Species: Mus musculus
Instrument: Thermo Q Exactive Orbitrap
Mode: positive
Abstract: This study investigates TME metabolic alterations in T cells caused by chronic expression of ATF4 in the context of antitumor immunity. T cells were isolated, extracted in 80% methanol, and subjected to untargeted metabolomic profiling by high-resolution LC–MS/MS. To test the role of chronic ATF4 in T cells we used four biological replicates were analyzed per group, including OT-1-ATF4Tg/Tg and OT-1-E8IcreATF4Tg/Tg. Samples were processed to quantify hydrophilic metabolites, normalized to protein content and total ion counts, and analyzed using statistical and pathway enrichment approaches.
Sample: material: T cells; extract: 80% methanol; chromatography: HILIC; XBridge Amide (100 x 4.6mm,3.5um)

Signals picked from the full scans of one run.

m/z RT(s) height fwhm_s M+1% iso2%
560.416 481 1.5e5 8 - -
397.305 481 1.0e5 7 - -
287.232 481 1.0e5 8 - -
146.117 481 9.5e4 24 - -
172.133 481 8.5e4 20 - -
113.107 481 8.4e4 20 - -
185.135 481 8.1e4 8 - -
181.097 481 6.9e4 457 - -
169.133 481 6.8e4 34 - -
174.149 481 5.5e4 13 - -
120.102 481 4.7e4 17 - -
216.170 481 4.7e4 22 - -
257.222 483 3.3e5 12 21 -
118.082 483 1.7e5 13 - -
132.119 483 1.1e5 15 - -
189.159 483 6.1e4 8 - -
186.162 485 3.7e5 8 - -
123.117 485 2.5e5 8 - -
243.218 485 1.1e5 10 - -
168.138 485 7.3e4 8 - -
200.176 485 6.2e4 12 - -
279.194 485 5.5e4 7 - -
118.073 485 3.4e4 19 - -
315.017 486 1.1e5 30 - -
352.282 486 1.1e5 10 - -
312.264 486 8.4e4 10 - -
283.069 486 6.8e4 29 - -
152.107 486 5.0e4 30 - -
120.093 486 4.5e4 29 - -
111.092 486 4.1e4 15 - -
372.975 486 2.7e4 13 - -
213.087 486 2.3e4 12 - -
301.284 488 4.2e5 8 21 -
418.363 488 6.4e4 8 - -
449.348 488 5.5e4 7 - -
118.093 488 4.1e4 25 - -
132.125 488 3.1e4 10 - -
157.060 488 2.9e4 25 - -
132.129 488 2.6e4 14 - -
342.180 488 2.5e4 18 - -
299.043 490 1.8e5 30 - -
372.231 490 8.4e4 10 - -
191.175 490 5.5e4 7 - -
279.254 490 5.0e4 113 - -
118.101 490 4.9e4 29 - -
178.143 490 3.5e4 7 - -
326.316 490 3.1e4 7 - -
124.076 490 2.9e4 19 - -
256.132 490 2.7e4 12 - -
271.238 491 5.1e5 8 17 -
214.191 491 3.1e5 8 - -
144.102 491 3.1e5 22 - -
201.160 491 2.6e5 10 - -
361.357 491 2.4e5 22 - -
118.091 491 2.0e5 27 14 72
255.243 491 1.4e5 24 - -
133.031 491 1.3e5 229 - -
237.232 491 1.1e5 27 - -
388.316 491 9.9e4 8 - -
264.243 491 6.2e4 19 - -
118.071 491 3.6e4 24 - -
135.101 491 3.6e4 29 - -
210.123 491 3.5e4 27 - -
256.202 491 3.4e4 22 - -
153.066 491 3.3e4 34 - -
121.974 491 2.8e4 12 - -
153.138 491 2.4e4 44 - -
263.244 493 1.4e5 15 - -
235.165 493 9.3e4 14 - -
375.248 493 9.0e4 12 - -
112.076 493 8.1e4 12 - -
168.113 493 8.0e4 9 - -
166.107 493 6.6e4 19 - -
247.946 493 3.9e4 10 - -
99.092 493 3.9e4 71 - -
233.078 493 2.3e4 15 - -
78.956 495 1.3e5 30 - -
118.122 495 1.0e5 10 - -
148.060 495 4.0e4 17 - -
62.982 495 2.8e4 15 - -
164.045 495 2.7e4 24 - -
300.228 495 2.7e4 15 - -
241.191 496 2.3e5 8 - -
144.927 496 1.5e5 27 - -
332.254 496 1.3e5 7 - -
178.086 496 6.1e4 19 - -
128.954 496 5.9e4 25 - -
177.136 496 4.4e4 15 - -
512.489 496 4.3e4 15 - -
298.248 496 4.1e4 12 - -
106.972 496 2.5e4 8 - -
132.106 498 4.5e5 22 - -
118.090 498 1.9e5 22 - -
251.196 498 1.8e5 8 - -
174.149 498 1.3e5 12 - -
141.102 498 8.0e4 125 - -
188.139 498 4.3e4 208 - -
135.003 498 4.3e4 37 - -
271.165 498 3.2e4 24 - -
152.888 498 3.1e4 19 - -
182.031 498 3.1e4 19 - -
130.123 498 2.9e4 10 - -
170.854 498 2.9e4 30 - -
222.123 498 2.9e4 9 - -
236.139 498 2.9e4 17 - -
172.851 498 2.4e4 19 - -
132.097 500 4.3e5 30 - -
108.081 500 1.5e5 10 - -
160.901 500 1.3e5 27 - -
165.102 500 8.6e4 326 - -
122.946 500 6.9e4 32 - -
176.875 500 5.1e4 32 - -
173.172 502 6.2e4 8 - -
310.248 502 4.0e4 12 - -
289.186 502 2.6e4 27 - -
336.300 502 2.2e4 10 - -
104.107 503 3.9e5 10 - -
194.117 503 3.8e5 88 - -
267.194 503 1.7e5 7 - -
138.091 503 1.4e5 251 - -
434.312 503 1.0e5 19 - -
106.068 503 3.2e4 10 - -
243.918 503 2.9e4 8 - -
173.173 505 9.3e4 8 - -
174.162 505 9.3e4 10 - -
60.064 505 6.1e4 19 - -
259.892 505 4.2e4 7 - -
247.166 505 2.9e4 13 - -
185.960 507 4.5e5 34 - -
348.929 507 7.7e4 7 - -
332.956 507 5.1e4 10 - -
231.218 507 3.8e4 52 - -
287.232 507 3.6e4 7 - -
310.974 508 1.2e5 15 - -
295.000 508 6.6e4 12 - -
326.947 508 5.0e4 12 - -
341.279 508 4.2e4 22 - -
246.206 508 3.8e4 12 - -
149.007 508 3.7e4 25 - -
230.186 508 3.5e4 22 - -
218.138 508 3.2e4 12 - -
208.133 508 2.9e4 13 - -
203.932 508 2.7e4 10 - -
129.139 510 4.0e5 47 - -
130.097 510 2.3e5 12 - -
147.162 510 1.2e5 47 - -
209.092 510 1.0e5 150 - -
435.988 510 8.7e4 25 - -
61.029 510 7.3e4 286 - -
152.071 510 7.2e4 66 - -
215.223 510 7.2e4 44 - -
116.106 510 5.6e4 39 - -
97.076 510 5.6e4 281 - -
134.071 510 5.0e4 49 - -
96.056 510 4.9e4 147 - -
196.133 510 4.7e4 61 - -
166.093 510 4.1e4 8 - -
73.076 510 4.1e4 15 - -
140.143 510 4.0e4 10 - -
231.124 510 3.5e4 18 - -
165.054 510 3.5e4 13 - -
126.017 512 2.0e5 8 - -
162.112 512 1.2e5 34 - -
313.248 512 5.7e4 22 - -
242.186 512 4.8e4 13 - -
420.014 512 4.0e4 25 - -
142.122 512 3.9e4 29 - -
159.076 512 3.1e4 23 - -
237.123 512 2.4e4 24 - -
132.098 513 4.1e5 12 - -
364.120 513 3.9e5 8 - -
489.135 513 1.5e5 10 - -
297.158 513 1.5e5 10 - -
243.101 513 1.1e5 20 - -
356.184 513 8.5e4 7 - -
511.116 513 8.2e4 10 - -
269.185 513 8.0e4 25 - -
614.148 513 7.1e4 7 - -
386.101 513 7.0e4 8 - -
216.170 513 4.5e4 12 - -
222.123 513 3.3e4 8 - -
183.149 513 2.8e4 8 - -
236.139 513 2.8e4 10 - -
156.149 513 2.6e4 10 - -
205.126 515 4.4e5 20 8 -
244.215 515 1.4e5 20 - -
190.107 515 1.3e5 22 - -
179.063 515 1.0e5 477 - -
256.132 515 9.9e4 10 - -
302.114 515 9.5e4 8 - -
204.226 515 8.5e4 47 - -
527.091 515 8.2e4 7 - -
74.071 515 7.0e4 7 - -
159.168 515 6.1e4 23 - -
213.160 515 4.8e4 47 - -
168.077 515 4.6e4 179 - -
204.113 515 3.7e4 13 - -
132.079 515 3.3e4 15 - -
290.207 515 3.0e4 7 - -
360.230 515 2.9e4 10 - -
